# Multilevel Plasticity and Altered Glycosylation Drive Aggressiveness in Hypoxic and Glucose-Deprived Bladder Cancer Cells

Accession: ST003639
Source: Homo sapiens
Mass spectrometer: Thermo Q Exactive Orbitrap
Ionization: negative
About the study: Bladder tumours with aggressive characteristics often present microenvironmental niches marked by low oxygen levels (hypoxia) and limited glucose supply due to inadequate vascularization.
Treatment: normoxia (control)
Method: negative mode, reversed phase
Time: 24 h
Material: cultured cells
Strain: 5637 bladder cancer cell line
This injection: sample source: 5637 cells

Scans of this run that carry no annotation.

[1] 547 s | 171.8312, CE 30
m/z          Relative
=========================
136.862      100
134.864      82
154.947      43
171.832      15
115.919      13
61.987       10
165.050      9
99.925       9
131.059      7
122.091      6
56.978       5
73.949       5
55.940       5

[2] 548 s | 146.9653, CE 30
m/z          Relative
=========================
61.987       100

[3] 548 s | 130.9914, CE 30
m/z          Relative
=========================
61.987       100

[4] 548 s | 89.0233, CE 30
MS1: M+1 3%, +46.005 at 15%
m/z          Relative
=========================
89.023       100
87.007       4
79.139       3
67.412       3
68.595       3

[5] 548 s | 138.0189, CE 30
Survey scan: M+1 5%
m/z          Relative
=========================
138.019      100
108.021      32
96.959       14
83.947       6

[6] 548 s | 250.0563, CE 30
m/z          Relative
=========================
112.985      100
68.994       65
165.067      17
169.014      10
145.130      9

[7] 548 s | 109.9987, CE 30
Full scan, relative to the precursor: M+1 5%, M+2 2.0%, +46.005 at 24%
m/z          Relative
=========================
109.999      100
66.008       15
67.017       12
51.988       10

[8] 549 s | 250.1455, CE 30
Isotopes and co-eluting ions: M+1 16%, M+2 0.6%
m/z          Relative
=========================
250.146      100
112.985      42
68.995       27
147.905      5
114.965      4
115.946      4
131.966      4
142.144      4
54.959       4
61.987       3
72.021       3

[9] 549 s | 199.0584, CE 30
m/z          Relative
=========================
61.987       100
57.974       12
165.062      5

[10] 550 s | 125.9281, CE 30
m/z          Relative
=========================
125.928      100
57.974       9
73.029       8
119.706      8
65.243       6

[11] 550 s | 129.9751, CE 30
m/z          Relative
=========================
61.987       100

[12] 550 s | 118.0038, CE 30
m/z          Relative
=========================
66.009       100
100.925      22
118.004      17

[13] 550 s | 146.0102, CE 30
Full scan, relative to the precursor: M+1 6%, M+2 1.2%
m/z          Relative
=========================
61.987       100

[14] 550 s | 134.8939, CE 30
m/z          Relative
=========================
134.894      100
109.051      3
65.013       2
99.924       2
61.033       2

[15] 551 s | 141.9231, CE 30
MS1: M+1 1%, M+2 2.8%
m/z          Relative
=========================
99.925       100
109.933      14
100.925      5
141.923      5

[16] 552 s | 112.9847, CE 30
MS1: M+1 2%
m/z          Relative
=========================
68.995       100

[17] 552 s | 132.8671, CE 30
m/z          Relative
=========================
68.995       100
132.867      89
112.985      33
115.920      16

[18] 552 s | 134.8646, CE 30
m/z          Relative
=========================
134.865      100
99.925       4
65.013       2

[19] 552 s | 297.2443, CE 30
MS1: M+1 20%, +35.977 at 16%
m/z          Relative
=========================
297.244      100
165.087      16
68.994       15
112.985      15
165.140      10
113.044      9
187.893      9
142.026      8

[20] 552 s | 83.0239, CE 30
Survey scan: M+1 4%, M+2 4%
m/z          Relative
=========================
83.024       100
66.958       3
72.052       3

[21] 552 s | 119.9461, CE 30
m/z          Relative
=========================
61.987       100
102.923      10

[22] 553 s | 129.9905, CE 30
m/z          Relative
=========================
61.987       100

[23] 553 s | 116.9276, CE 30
m/z          Relative
=========================
116.928      100
99.925       27
66.008       3
100.925      2
90.009       2
73.028       2

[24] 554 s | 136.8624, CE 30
m/z          Relative
=========================
136.862      100
93.034       29
109.051      28
103.861      7

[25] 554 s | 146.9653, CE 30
m/z          Relative
=========================
61.987       100

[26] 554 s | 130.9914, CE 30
m/z          Relative
=========================
61.987       100

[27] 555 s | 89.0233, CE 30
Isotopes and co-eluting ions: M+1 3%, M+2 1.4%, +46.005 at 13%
m/z          Relative
=========================
89.023       100
78.480       3
57.158       3
59.363       3
51.082       3

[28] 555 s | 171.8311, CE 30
m/z          Relative
=========================
136.862      100
134.865      83
154.947      30
171.831      27
61.987       13
99.925       11
115.919      9
75.938       5

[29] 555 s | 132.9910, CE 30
m/z          Relative
=========================
68.995       100
112.985      31
115.920      12

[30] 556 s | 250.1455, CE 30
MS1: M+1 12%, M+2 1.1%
m/z          Relative
=========================
250.146      100
112.985      35
68.995       22
165.080      8
85.966       5
180.956      4
115.853      4
91.101       4
